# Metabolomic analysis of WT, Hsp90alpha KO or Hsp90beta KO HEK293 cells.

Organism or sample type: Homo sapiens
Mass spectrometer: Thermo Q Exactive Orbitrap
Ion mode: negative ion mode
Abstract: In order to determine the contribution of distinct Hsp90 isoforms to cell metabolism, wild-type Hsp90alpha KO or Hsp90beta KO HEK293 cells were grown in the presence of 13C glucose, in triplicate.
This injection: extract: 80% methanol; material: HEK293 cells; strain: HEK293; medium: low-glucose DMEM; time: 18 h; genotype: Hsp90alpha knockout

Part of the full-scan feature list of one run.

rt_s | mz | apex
867 | 130.061 | 9.0e4
867 | 493.946 | 8.6e4
867 | 506.950 | 7.7e4
867 | 174.992 | 7.6e4
867 | 255.469 | 7.5e4
867 | 282.970 | 7.3e4
867 | 272.459 | 7.2e4
867 | 243.987 | 6.7e4
867 | 202.987 | 5.1e4
867 | 494.948 | 5.0e4
867 | 195.932 | 4.2e4
867 | 609.089 | 4.1e4
867 | 97.959 | 3.9e4
867 | 258.052 | 3.5e4
867 | 128.030 | 3.4e4
868 | 87.020 | 2.4e5
868 | 99.009 | 1.9e5
868 | 253.969 | 7.7e4
868 | 152.996 | 4.9e4
868 | 379.005 | 4.8e4
868 | 157.014 | 3.7e4
868 | 192.959 | 3.7e4
868 | 183.066 | 3.5e4
869 | 509.960 | 2.3e5
869 | 341.033 | 1.2e5
869 | 615.112 | 1.0e5
869 | 504.443 | 7.8e4
869 | 496.955 | 4.7e4
869 | 121.368 | 4.6e4
869 | 310.985 | 4.5e4
869 | 618.889 | 4.1e4
869 | 97.029 | 4.1e4
870 | 504.943 | 3.4e5
870 | 303.459 | 1.1e5
870 | 292.474 | 9.9e4
870 | 344.030 | 8.0e4
870 | 553.431 | 5.1e4
870 | 120.743 | 4.8e4
870 | 128.045 | 4.6e4
870 | 202.072 | 4.4e4
870 | 300.950 | 4.2e4
872 | 352.959 | 1.3e5
872 | 507.953 | 6.5e4
872 | 372.985 | 5.7e4
872 | 206.057 | 4.6e4
872 | 294.982 | 4.1e4
873 | 138.971 | 1.4e5
873 | 183.005 | 6.2e4
874 | 155.002 | 3.8e5
874 | 261.011 | 1.6e5
874 | 358.979 | 1.3e5
874 | 607.937 | 1.1e5
874 | 200.986 | 8.9e4
874 | 308.978 | 5.4e4
874 | 128.018 | 3.9e4
875 | 254.991 | 1.6e5
875 | 313.995 | 1.2e5
875 | 282.985 | 4.8e4
877 | 71.995 | 4.3e4
877 | 380.543 | 4.0e4
877 | 353.005 | 3.8e4
877 | 606.955 | 3.7e4
877 | 406.024 | 3.5e4
878 | 179.014 | 4.0e5
878 | 407.027 | 3.6e5
878 | 484.987 | 2.7e5
878 | 485.990 | 1.5e5
878 | 240.485 | 1.5e5
878 | 130.042 | 1.4e5
878 | 601.939 | 8.9e4
878 | 488.999 | 7.0e4
878 | 362.012 | 3.6e4
878 | 220.887 | 3.5e4
879 | 503.960 | 1.8e5
879 | 295.984 | 1.1e5
879 | 563.970 | 7.8e4
879 | 405.021 | 7.0e4
879 | 242.993 | 7.0e4
879 | 282.479 | 4.6e4
880 | 281.480 | 4.1e5
880 | 579.957 | 1.6e5
880 | 290.994 | 9.4e4
880 | 251.470 | 7.3e4
880 | 289.469 | 6.8e4
880 | 508.976 | 6.3e4
880 | 584.973 | 5.8e4
880 | 247.032 | 3.8e4
880 | 300.458 | 3.6e4
880 | 269.249 | 3.3e4
882 | 288.987 | 3.5e5
882 | 283.989 | 2.0e5
882 | 290.968 | 9.9e4
882 | 154.051 | 8.7e4
882 | 328.081 | 5.5e4
882 | 87.045 | 5.0e4
882 | 292.974 | 4.6e4
883 | 677.939 | 3.8e4
883 | 429.146 | 3.4e4
884 | 165.030 | 2.5e5
884 | 130.061 | 1.1e5
884 | 191.034 | 6.8e4
884 | 101.036 | 4.6e4
884 | 171.041 | 4.4e4
884 | 380.023 | 4.3e4
884 | 194.057 | 4.0e4
884 | 251.148 | 4.0e4
884 | 118.023 | 3.6e4
884 | 699.921 | 3.4e4
885 | 273.010 | 2.6e5
885 | 372.047 | 8.4e4
885 | 343.002 | 8.0e4
885 | 310.968 | 5.6e4
885 | 189.044 | 4.4e4
885 | 141.092 | 4.3e4
885 | 289.991 | 4.3e4
887 | 406.992 | 1.1e5
887 | 275.017 | 9.2e4
887 | 273.023 | 8.5e4
887 | 288.997 | 6.3e4
887 | 108.458 | 3.5e4
887 | 100.040 | 3.3e4
888 | 196.036 | 2.1e5
888 | 122.025 | 1.8e5
888 | 168.999 | 6.8e4
888 | 342.517 | 6.5e4
888 | 184.955 | 6.5e4
888 | 232.988 | 4.5e4
888 | 408.999 | 4.1e4
889 | 190.949 | 6.4e4
889 | 436.966 | 6.2e4
889 | 340.995 | 6.2e4
890 | 405.029 | 2.0e5
890 | 213.002 | 1.8e5
890 | 290.945 | 7.9e4
890 | 347.013 | 7.1e4
890 | 248.978 | 5.4e4
890 | 131.046 | 3.9e4
892 | 344.005 | 2.1e5
892 | 559.021 | 5.8e4
892 | 119.039 | 4.1e4
893 | 85.029 | 1.5e5
893 | 408.956 | 9.8e4
893 | 131.026 | 6.6e4
893 | 312.955 | 5.2e4
893 | 231.006 | 5.0e4
893 | 172.001 | 4.1e4
893 | 135.020 | 3.7e4
893 | 220.083 | 3.6e4
894 | 130.023 | 1.9e5
895 | 191.013 | 2.2e5
895 | 339.992 | 8.1e4
895 | 295.005 | 5.4e4
895 | 153.019 | 5.3e4
895 | 177.023 | 3.7e4
897 | 310.978 | 2.7e5
897 | 366.991 | 1.4e5
897 | 442.987 | 9.0e4
897 | 130.015 | 4.0e4
897 | 363.981 | 3.9e4
897 | 177.092 | 3.3e4
898 | 122.025 | 1.7e5
898 | 360.971 | 5.6e4
898 | 386.043 | 5.3e4
898 | 430.937 | 4.3e4
899 | 464.968 | 1.0e5
899 | 130.061 | 9.9e4
901 | 562.947 | 4.5e4
901 | 189.041 | 3.7e4
902 | 332.960 | 7.5e4
902 | 304.061 | 6.2e4
903 | 372.009 | 4.3e4
903 | 180.017 | 3.4e4
904 | 376.023 | 1.4e5
904 | 485.199 | 8.6e4
904 | 373.013 | 8.0e4
904 | 368.999 | 4.5e4
904 | 363.071 | 4.4e4
906 | 165.067 | 5.6e4
906 | 323.146 | 5.4e4
906 | 148.040 | 3.6e4
907 | 412.882 | 7.5e4
907 | 177.031 | 3.4e4
908 | 168.043 | 4.8e4
908 | 135.020 | 3.6e4
910 | 292.923 | 1.4e5
910 | 434.864 | 4.6e4
910 | 323.016 | 3.4e4
910 | 328.058 | 3.4e4
912 | 265.057 | 3.6e5
912 | 227.101 | 1.9e5
912 | 243.075 | 8.3e4
912 | 542.047 | 7.7e4
912 | 385.016 | 6.7e4
912 | 347.060 | 5.3e4
912 | 404.053 | 3.8e4
913 | 314.905 | 2.0e5
913 | 444.069 | 1.5e5
913 | 336.887 | 1.1e5
913 | 274.887 | 5.0e4
913 | 458.948 | 4.1e4
913 | 134.943 | 3.9e4
913 | 241.060 | 3.6e4
913 | 185.091 | 3.5e4
915 | 176.936 | 3.9e5
915 | 130.061 | 9.4e4
915 | 146.095 | 6.7e4
915 | 203.057 | 6.5e4
915 | 98.967 | 5.8e4
915 | 286.068 | 4.9e4
915 | 259.036 | 4.5e4
916 | 520.065 | 6.8e4
916 | 210.540 | 4.6e4
916 | 175.025 | 4.0e4
917 | 402.056 | 1.3e5
917 | 159.103 | 6.2e4
917 | 119.031 | 4.5e4
917 | 432.970 | 4.0e4
920 | 264.952 | 1.0e5
920 | 202.072 | 3.6e4
921 | 130.061 | 8.4e4
921 | 273.002 | 3.7e4
922 | 663.930 | 3.6e4
923 | 467.108 | 1.3e5
923 | 443.021 | 7.8e4
923 | 215.982 | 3.7e4
925 | 464.098 | 1.5e5
925 | 273.981 | 1.2e5
925 | 386.033 | 5.8e4
925 | 218.006 | 3.5e4
926 | 543.966 | 1.9e5
926 | 641.950 | 1.1e5
926 | 130.061 | 9.3e4
926 | 646.966 | 7.1e4
926 | 446.031 | 7.0e4
926 | 271.974 | 5.4e4
927 | 301.483 | 1.6e5
927 | 548.982 | 1.5e5
927 | 444.024 | 1.0e5
927 | 445.027 | 1.0e5
927 | 603.977 | 5.9e4
927 | 608.994 | 4.4e4
927 | 546.975 | 3.7e4
928 | 447.034 | 4.0e5
928 | 524.993 | 3.4e5
928 | 267.962 | 2.1e5
928 | 303.992 | 1.4e5
928 | 624.982 | 6.3e4
928 | 144.111 | 3.9e4
928 | 302.988 | 3.7e4
928 | 274.482 | 3.7e4
930 | 122.025 | 1.9e5
930 | 271.473 | 1.6e5
930 | 619.965 | 7.7e4
930 | 545.972 | 4.6e4
930 | 119.039 | 4.6e4
931 | 305.045 | 5.5e4
931 | 94.981 | 3.3e4
932 | 260.488 | 3.8e4
933 | 140.072 | 3.7e4
935 | 696.104 | 7.5e4
936 | 301.984 | 4.2e4
936 | 220.887 | 3.5e4
937 | 156.078 | 5.2e4
939 | 701.121 | 4.3e4
940 | 131.083 | 3.7e5
940 | 231.063 | 1.0e5
940 | 445.193 | 5.7e4
940 | 254.913 | 4.3e4
941 | 209.081 | 1.3e5
941 | 391.040 | 9.4e4
941 | 130.061 | 8.9e4
941 | 174.102 | 8.7e4
941 | 369.058 | 8.1e4
941 | 375.066 | 6.0e4
941 | 369.198 | 5.8e4
941 | 119.031 | 3.8e4
941 | 233.060 | 3.7e4
942 | 271.081 | 4.2e5
942 | 255.108 | 4.0e5
942 | 293.063 | 2.5e5
942 | 347.216 | 8.6e4
942 | 467.035 | 4.6e4
942 | 211.078 | 4.4e4
942 | 489.018 | 3.5e4
944 | 390.116 | 6.9e4
944 | 337.111 | 5.0e4
944 | 173.096 | 3.8e4
944 | 383.193 | 3.6e4
945 | 208.036 | 5.0e4
946 | 404.131 | 4.3e4
949 | 612.051 | 4.4e4
949 | 135.030 | 3.9e4
950 | 292.020 | 2.2e5
950 | 181.045 | 7.7e4
950 | 181.062 | 3.7e4
950 | 91.031 | 3.7e4
951 | 289.010 | 3.2e5
951 | 402.995 | 2.3e5
951 | 584.047 | 2.2e5
951 | 588.060 | 1.3e5
951 | 294.528 | 1.3e5
951 | 601.012 | 1.1e5
951 | 175.025 | 9.0e4
951 | 408.012 | 7.3e4
951 | 698.995 | 4.1e4
952 | 582.040 | 1.3e5
952 | 589.063 | 9.7e4
952 | 118.041 | 8.9e4
952 | 291.518 | 5.0e4
952 | 293.525 | 4.3e4
952 | 134.036 | 3.8e4
954 | 607.032 | 7.0e4
954 | 292.522 | 4.6e4
954 | 705.016 | 4.2e4
954 | 290.515 | 4.0e4
954 | 166.034 | 3.4e4
955 | 130.061 | 8.9e4
955 | 173.046 | 3.3e4
956 | 376.100 | 6.8e4
959 | 346.000 | 3.5e4
960 | 126.056 | 1.0e5
960 | 187.120 | 4.0e4
963 | 403.558 | 4.7e4
964 | 270.005 | 6.7e4
964 | 367.982 | 4.9e4
965 | 233.030 | 2.6e5
965 | 145.014 | 1.5e5
965 | 236.040 | 1.2e5
965 | 362.084 | 3.9e4
967 | 130.061 | 1.0e5
969 | 175.036 | 5.8e4
969 | 119.039 | 4.7e4
973 | 196.895 | 3.2e5
973 | 171.030 | 7.9e4
974 | 119.031 | 4.2e4
976 | 154.928 | 1.9e5
976 | 197.895 | 4.2e4
977 | 239.068 | 3.5e4
980 | 174.947 | 8.2e4
980 | 173.036 | 3.4e4
980 | 274.872 | 3.3e4
981 | 155.002 | 4.1e5
981 | 254.959 | 5.9e4
982 | 122.025 | 1.8e5
982 | 156.925 | 6.5e4
982 | 352.968 | 5.8e4
982 | 328.059 | 4.6e4
984 | 198.918 | 1.4e5
984 | 274.887 | 4.2e4
984 | 172.025 | 3.6e4
985 | 298.932 | 1.7e5
985 | 198.959 | 8.9e4
985 | 358.988 | 5.4e4
986 | 434.865 | 3.6e4
986 | 180.067 | 3.6e4
988 | 394.906 | 4.3e4
988 | 180.018 | 4.2e4
988 | 240.970 | 4.0e4
989 | 336.887 | 1.1e5
990 | 181.947 | 5.4e4
992 | 119.039 | 4.4e4
992 | 473.039 | 3.6e4
993 | 258.913 | 5.0e4
993 | 164.957 | 4.8e4
994 | 270.102 | 1.1e5
994 | 130.061 | 9.8e4
995 | 238.910 | 4.2e4
995 | 119.030 | 4.0e4
997 | 263.035 | 1.1e5
1002 | 130.042 | 1.2e5
1002 | 364.961 | 7.6e4
1002 | 236.887 | 5.2e4
1003 | 134.895 | 3.9e5
1003 | 155.002 | 3.9e5
1003 | 117.929 | 2.3e5
1003 | 137.004 | 1.4e5
1003 | 136.892 | 1.2e5
1003 | 195.906 | 9.9e4
1003 | 135.895 | 4.2e4
1003 | 316.854 | 3.6e4
1003 | 178.976 | 3.3e4
1005 | 380.935 | 5.0e4
1006 | 282.958 | 2.0e5
1006 | 320.913 | 5.5e4
1006 | 119.031 | 4.2e4
1007 | 118.927 | 5.8e4
1009 | 130.061 | 9.6e4
1009 | 236.931 | 5.6e4
1009 | 133.041 | 4.1e4
1010 | 237.125 | 6.0e4
1010 | 200.955 | 4.1e4
1010 | 172.098 | 4.1e4
1010 | 283.029 | 3.9e4
1010 | 342.979 | 3.9e4
1010 | 264.160 | 3.5e4
1015 | 114.934 | 1.0e5
1015 | 145.026 | 3.8e4
1018 | 312.823 | 2.3e5
1018 | 483.986 | 1.2e5
1018 | 222.028 | 7.0e4
